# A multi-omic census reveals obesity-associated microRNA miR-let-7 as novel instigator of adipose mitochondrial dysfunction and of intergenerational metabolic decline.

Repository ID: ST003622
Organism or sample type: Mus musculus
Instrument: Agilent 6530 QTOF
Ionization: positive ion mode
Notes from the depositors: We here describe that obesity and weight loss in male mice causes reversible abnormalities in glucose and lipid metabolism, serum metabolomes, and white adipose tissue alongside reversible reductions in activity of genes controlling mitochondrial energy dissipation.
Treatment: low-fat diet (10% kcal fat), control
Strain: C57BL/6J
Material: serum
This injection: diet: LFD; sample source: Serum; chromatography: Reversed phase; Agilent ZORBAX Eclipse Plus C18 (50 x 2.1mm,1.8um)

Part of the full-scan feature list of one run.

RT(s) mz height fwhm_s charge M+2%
251 559.494 2.7e3 3 - -
251 412.216 2.0e3 2 1 -
251 559.096 1.9e3 2 - -
251 226.163 1.9e3 2 - -
251 698.864 1.9e3 2 - -
251 179.991 1.6e3 9 - -
251 127.037 1.2e3 6 - -
251 229.106 9.4e2 3 - -
251 450.171 7.8e2 2 - -
251 559.882 7.7e2 3 - -
251 140.069 2.8e3 3 - -
251 434.200 2.7e3 2 - -
251 167.014 1.2e3 5 - -
251 83.051 8.5e2 3 - -
251 206.152 8.5e2 4 - -
251 172.956 8.2e2 7 - -
251 577.200 4.0e3 2 1 -
251 113.060 1.3e3 2 - -
251 90.509 1.1e3 13 - -
251 68.994 7.5e2 8 - -
252 466.245 1.9e3 4 - -
252 239.147 1.2e3 4 - -
252 166.088 1.2e3 2 - -
252 100.157 1.1e3 6 - -
252 249.158 1.0e3 2 - -
252 276.127 2.7e3 2 - -
252 116.977 1.1e3 11 - -
252 120.081 9.6e2 3 - -
252 404.242 9.0e2 2 - -
252 130.048 8.9e2 4 - -
252 90.009 7.2e2 12 - -
252 310.980 2.1e3 3 - -
252 333.112 1.7e3 3 - -
252 225.112 1.5e3 4 - -
252 274.112 1.3e3 3 - -
252 196.988 8.2e2 1 - -
253 249.154 1.3e3 5 - -
253 218.971 1.1e3 2 - -
253 285.998 9.2e2 2 - -
253 253.982 8.5e2 2 - -
253 269.952 8.2e2 2 - -
253 114.082 3.6e3 3 - -
253 174.060 1.5e3 2 - -
253 160.096 1.3e3 4 - -
253 472.781 1.3e3 2 - -
253 105.034 7.6e2 2 - -
253 144.064 1.6e3 2 - -
253 263.141 1.2e3 8 - -
253 116.071 1.1e3 12 - -
253 223.120 1.1e3 2 - -
253 150.056 1.0e3 1 - -
253 214.050 9.9e2 1 - -
254 284.113 3.7e3 2 - -
254 712.834 3.5e3 2 2 -
254 340.184 1.4e3 2 - -
254 89.059 1.2e3 2 - -
254 133.089 1.2e3 2 - -
254 331.164 1.0e3 2 - -
254 224.129 7.5e2 2 - -
254 575.207 3.0e3 2 - -
254 420.678 1.6e3 2 - -
254 240.141 1.6e3 3 - -
254 973.438 1.3e3 2 - -
254 437.203 8.8e2 3 - -
254 913.390 7.8e2 1 - -
254 847.827 3.2e3 3 2 -
254 839.833 2.9e3 2 2 -
254 245.101 2.6e3 2 - -
254 555.567 2.4e3 3 3 -
254 548.579 1.7e3 3 - -
254 879.435 1.5e3 3 1 -
254 416.931 1.3e3 2 - -
254 825.253 1.3e3 4 - -
254 950.458 1.1e3 2 - -
254 565.225 1.0e3 2 - -
254 566.556 9.0e2 2 - -
254 843.354 8.6e2 3 - -
254 835.740 6.9e2 3 - -
254 847.343 6.8e2 3 - -
255 565.554 3.6e3 3 3 -
255 424.416 2.2e3 3 2 -
255 662.306 2.0e3 2 - -
255 831.250 2.0e3 3 - -
255 424.668 1.8e3 2 2 -
255 498.254 1.8e3 3 - -
255 560.569 1.6e3 2 - -
255 509.221 9.7e2 3 - -
255 810.897 8.0e2 2 - -
255 621.232 1.8e3 2 - -
255 718.323 1.6e3 3 - -
255 192.103 1.4e3 2 - -
255 420.428 1.1e3 3 2 -
255 440.229 1.1e3 3 - -
255 656.322 9.2e2 3 - -
255 555.245 8.8e2 2 - -
255 837.235 8.5e2 2 2 -
255 421.170 6.7e2 3 - -
255 634.337 3.0e3 2 1 -
255 833.247 1.7e3 2 2 -
255 748.144 1.0e3 3 2 -
255 740.856 9.0e2 2 - -
255 599.118 8.7e2 2 - -
256 547.308 3.4e3 2 - -
256 748.401 1.6e3 2 - -
256 486.585 1.3e3 2 - -
256 740.358 1.6e3 3 2 -
256 997.526 1.1e3 3 - -
256 456.247 7.8e2 2 - -
256 495.224 6.7e2 4 - -
256 76.041 1.5e3 3 - -
256 116.976 1.4e3 27 - -
256 849.224 9.3e2 3 2 -
257 284.147 1.8e3 2 - -
257 377.145 1.3e3 2 - -
257 295.139 1.1e3 2 - -
257 736.282 8.2e2 2 2 -
257 685.851 7.1e2 2 - -
257 419.314 6.6e2 7 - -
257 347.133 3.4e3 2 - -
257 312.168 2.0e3 2 - -
257 432.089 1.8e3 1 - -
257 597.785 1.1e3 2 - -
257 504.246 9.1e2 2 - -
257 620.746 6.6e2 2 - -
257 419.729 3.9e3 2 2 -
257 276.127 3.5e3 2 - -
257 838.447 3.3e3 2 1 21
257 619.233 2.2e3 2 1 -
257 68.995 8.1e2 8 - -
257 420.729 6.9e2 3 - -
258 595.321 2.1e3 2 - -
258 792.761 1.8e3 2 3 -
258 597.257 1.3e3 2 - -
258 579.261 7.6e2 2 - -
258 139.964 6.8e2 3 - -
258 595.074 2.5e3 2 - -
258 136.056 7.4e2 2 - -
258 652.790 1.5e3 3 2 -
258 174.058 1.0e3 2 - -
258 110.011 9.7e2 3 - -
258 207.986 6.6e2 3 - -
259 179.991 1.5e3 20 - -
259 373.238 1.2e3 2 - -
259 154.968 1.1e3 12 - -
259 671.259 9.4e2 2 - -
259 257.101 9.2e2 2 - -
259 336.140 8.2e2 2 - -
259 447.185 6.8e2 2 - -
259 114.089 2.1e3 2 - -
259 665.249 1.5e3 2 - -
259 314.163 1.4e3 2 - -
259 266.140 1.1e3 1 - -
259 125.987 3.1e3 31 - -
259 130.008 1.9e3 28 - -
259 122.964 1.5e3 21 - -
259 136.052 1.2e3 4 - -
259 263.076 8.3e2 5 - -
259 548.290 7.5e2 3 - -
259 128.069 6.6e2 4 - -
260 140.068 2.3e3 5 - -
260 219.042 2.3e3 3 - -
260 669.023 1.4e3 2 - -
260 453.229 7.6e2 2 - -
260 1002.784 7.4e2 2 - -
260 802.626 1.6e3 2 - -
260 243.120 1.4e3 2 - -
260 669.196 1.3e3 3 - -
260 802.433 1.2e3 2 - -
260 802.825 9.4e2 4 - -
260 199.093 8.4e2 4 - -
260 669.356 7.9e2 3 - -
260 663.264 7.1e2 2 - -
260 668.697 6.9e2 3 - -
261 158.964 1.6e3 6 - -
261 375.154 1.1e3 2 - -
261 190.107 7.5e2 2 - -
261 254.164 6.7e2 2 - -
261 130.043 8.8e2 3 - -
261 239.149 8.6e2 4 - -
261 102.090 7.7e2 6 - -
261 311.154 7.6e2 2 - -
261 151.034 7.4e2 3 - -
261 276.065 3.9e3 2 - -
261 114.072 2.7e3 3 - -
261 765.377 2.4e3 2 1 -
261 245.185 2.0e3 1 - -
261 283.169 7.1e2 5 - -
262 217.105 1.2e3 4 - -
262 821.374 1.1e3 3 - -
262 218.172 8.7e2 2 - -
262 259.115 6.9e2 4 - -
262 344.680 3.8e3 2 2 -
262 216.130 1.8e3 3 - -
262 125.061 1.1e3 3 - -
262 709.279 9.2e2 2 - -
262 131.161 6.8e2 4 - -
262 195.994 1.0e3 23 - -
262 337.180 7.7e2 2 - -
263 391.158 2.8e3 2 1 -
263 188.069 1.5e3 3 - -
263 860.438 1.3e3 2 - -
263 453.209 3.1e3 2 1 -
263 76.040 2.2e3 2 - -
263 226.143 1.5e3 2 - -
263 567.112 1.3e3 2 - -
263 267.146 6.8e2 3 - -
263 289.126 3.2e3 1 - -
263 284.171 2.4e3 2 - -
263 385.762 1.9e3 2 - -
263 309.032 1.8e3 2 - -
263 428.188 1.3e3 2 - -
263 421.169 1.3e3 2 - -
263 694.140 8.8e2 3 - -
264 356.192 3.9e3 2 1 -
264 134.060 3.4e3 3 1 -
264 257.982 2.2e3 2 - -
264 257.101 1.7e3 2 - -
264 156.044 1.3e3 4 - -
264 292.992 1.2e3 3 - -
264 342.190 1.1e3 3 - -
264 339.163 8.4e2 2 - -
264 100.156 7.8e2 3 - -
264 334.017 7.4e2 2 - -
264 285.087 7.0e2 3 - -
264 349.989 1.8e3 3 - -
264 263.099 1.6e3 3 - -
264 234.148 1.1e3 1 - -
264 114.128 3.5e3 2 - -
264 308.964 2.4e3 3 - -
264 105.036 1.9e3 4 - -
264 106.086 1.8e3 31 - -
264 292.988 1.2e3 3 - -
264 303.104 1.0e3 3 - -
264 419.315 9.4e2 10 - -
264 306.148 8.9e2 3 - -
264 59.055 7.7e2 2 - -
265 732.379 2.6e3 2 1 -
265 737.333 2.3e3 2 - -
265 380.162 2.2e3 2 - -
265 715.349 1.6e3 2 - -
265 77.039 1.1e3 3 - -
265 362.238 1.0e3 2 - -
265 813.896 1.5e3 2 2 -
265 238.109 9.1e2 7 - -
265 334.219 7.8e2 2 - -
265 535.605 2.7e3 2 3 -
265 429.231 2.6e3 2 - -
265 479.688 1.2e3 2 - -
265 267.044 1.2e3 2 - -
265 127.111 9.3e2 2 - -
265 376.135 8.5e2 2 - -
265 242.062 7.7e2 2 - -
265 183.099 7.2e2 8 - -
266 467.191 2.6e3 2 - -
266 280.153 2.3e3 2 - -
266 253.120 1.7e3 2 - -
266 223.989 1.1e3 19 - -
266 90.008 9.6e2 11 - -
266 226.017 8.9e2 3 - -
266 626.302 8.5e2 3 - -
266 319.173 3.3e3 3 - -
266 115.078 9.7e2 2 - -
266 110.015 9.1e2 5 - -
266 512.576 1.8e3 3 3 -
266 297.189 1.5e3 3 - -
266 213.110 1.4e3 3 - -
266 261.979 1.2e3 2 - -
266 723.363 9.3e2 3 - -
266 320.181 7.9e2 2 - -
266 68.994 7.1e2 4 - -
267 175.131 9.0e2 4 - -
267 130.044 8.3e2 3 - -
267 724.037 8.2e2 2 3 -
267 109.076 7.5e2 15 - -
267 84.962 6.6e2 5 - -
267 421.201 2.6e3 2 - -
267 776.400 1.2e3 2 - -
267 781.360 1.1e3 2 - -
267 309.132 8.9e2 7 - -
267 268.122 6.9e2 3 - -
267 332.209 6.6e2 6 - -
267 178.123 1.0e3 7 - -
267 172.957 9.0e2 8 - -
267 465.196 8.5e2 4 - -
267 268.118 7.9e2 3 - -
267 759.375 7.1e2 2 - -
267 380.693 6.6e2 2 - -
268 430.228 1.9e3 3 1 -
268 435.186 1.8e3 2 - -
268 59.052 1.6e3 4 - -
268 117.091 3.3e3 4 - -
268 497.135 2.8e3 2 1 -
268 277.098 1.4e3 4 - -
268 102.128 1.1e3 23 - -
268 145.046 1.0e3 11 - -
268 154.967 8.9e2 5 - -
268 140.069 3.0e3 10 - -
268 231.101 2.2e3 4 - -
268 149.118 1.1e3 5 - -
268 171.099 1.1e3 9 - -
268 302.194 8.4e2 4 - -
269 298.127 2.3e3 2 - -
269 158.962 1.8e3 18 - -
269 261.127 9.0e2 3 - -
269 169.082 7.2e2 3 - -
269 110.013 6.8e2 5 - -
269 402.211 1.3e3 1 - -
269 473.257 1.2e3 2 - -
269 204.123 1.1e3 3 - -
269 151.036 7.9e2 9 - -
269 883.285 2.3e3 2 3 -
269 517.225 1.8e3 2 - -
269 511.217 1.3e3 2 - -
269 115.076 1.1e3 5 - -
269 245.135 1.1e3 2 - -
269 100.157 8.5e2 22 - -
269 757.106 7.5e2 3 - -
270 413.198 3.4e3 2 - -
270 883.452 2.8e3 2 - -
270 757.386 2.0e3 2 - -
270 333.152 1.5e3 2 - -
270 757.536 1.2e3 3 - -
270 424.189 1.0e3 2 - -
270 202.050 8.9e2 2 - -
270 199.093 6.6e2 6 - -
270 279.171 3.9e3 2 - -
270 77.039 2.0e3 2 - -
270 328.197 1.8e3 4 - -
270 275.013 1.5e3 2 - -
270 883.777 1.1e3 4 - -
270 541.261 8.4e2 3 - -
270 1044.425 7.8e2 1 1 -
271 460.278 3.9e3 2 1 -
271 303.154 1.5e3 3 - -
271 465.230 1.3e3 2 - -
271 216.131 1.9e3 2 - -
271 194.143 1.7e3 4 - -
271 301.129 1.2e3 3 - -
271 316.214 1.1e3 2 - -
271 232.155 9.7e2 3 - -
271 254.138 2.9e3 2 - -
271 363.193 8.1e2 2 - -
272 358.244 2.9e3 2 - -
272 509.223 8.1e2 3 - -
272 504.268 6.8e2 1 - -
272 432.735 2.3e3 2 2 -
272 435.212 2.2e3 2 - -
272 474.253 1.8e3 2 - -
272 136.051 1.4e3 17 - -
272 374.227 9.9e2 3 - -
272 303.100 9.4e2 2 - -
272 169.121 7.2e2 4 - -
273 539.266 3.8e3 2 - -
273 114.067 3.6e3 24 - -
273 444.242 3.6e3 3 1 14
273 775.380 1.5e3 2 1 -
273 110.011 1.1e3 9 - -
273 232.099 8.5e2 3 - -
273 209.107 6.6e2 4 - -
273 977.998 3.7e3 2 - -
273 449.200 1.6e3 2 - -
273 434.191 8.0e2 2 - -
273 444.246 3.9e3 2 1 13
273 569.314 3.5e3 2 - -
273 982.992 3.4e3 3 - -
273 976.996 3.2e3 3 - -
273 982.739 2.6e3 3 2 -
273 167.013 1.4e3 14 - -
273 584.273 1.1e3 2 - -
273 983.725 1.0e3 3 - -
273 988.487 1.0e3 2 - -
273 309.129 7.5e2 4 - -
274 216.139 3.0e3 2 - -
274 983.481 1.7e3 3 - -
274 982.496 1.4e3 2 - -
274 990.730 1.0e3 1 2 -
274 990.977 9.0e2 4 2 -
274 585.283 8.8e2 2 - -
274 986.972 7.2e2 2 - -
274 780.896 7.0e2 3 - -
274 154.969 6.9e2 2 - -
274 547.331 6.7e2 2 - -
274 121.139 3.6e3 14 - -
274 454.746 1.6e3 2 - -
274 457.223 1.0e3 3 - -
274 453.339 9.5e2 1 - -
274 147.109 6.9e2 7 - -
274 905.033 3.7e3 2 - -
274 754.354 3.4e3 3 3 -
274 905.627 3.2e3 3 - -
274 905.821 2.4e3 2 - -
274 504.303 1.9e3 2 - -
274 134.027 1.5e3 1 - -
274 781.383 1.1e3 3 - -
274 199.095 7.8e2 8 - -
275 188.129 3.8e3 2 - -
275 754.192 1.9e3 3 - -
275 904.836 1.5e3 3 - -
275 190.088 7.3e2 2 - -
275 906.025 1.3e3 3 - -
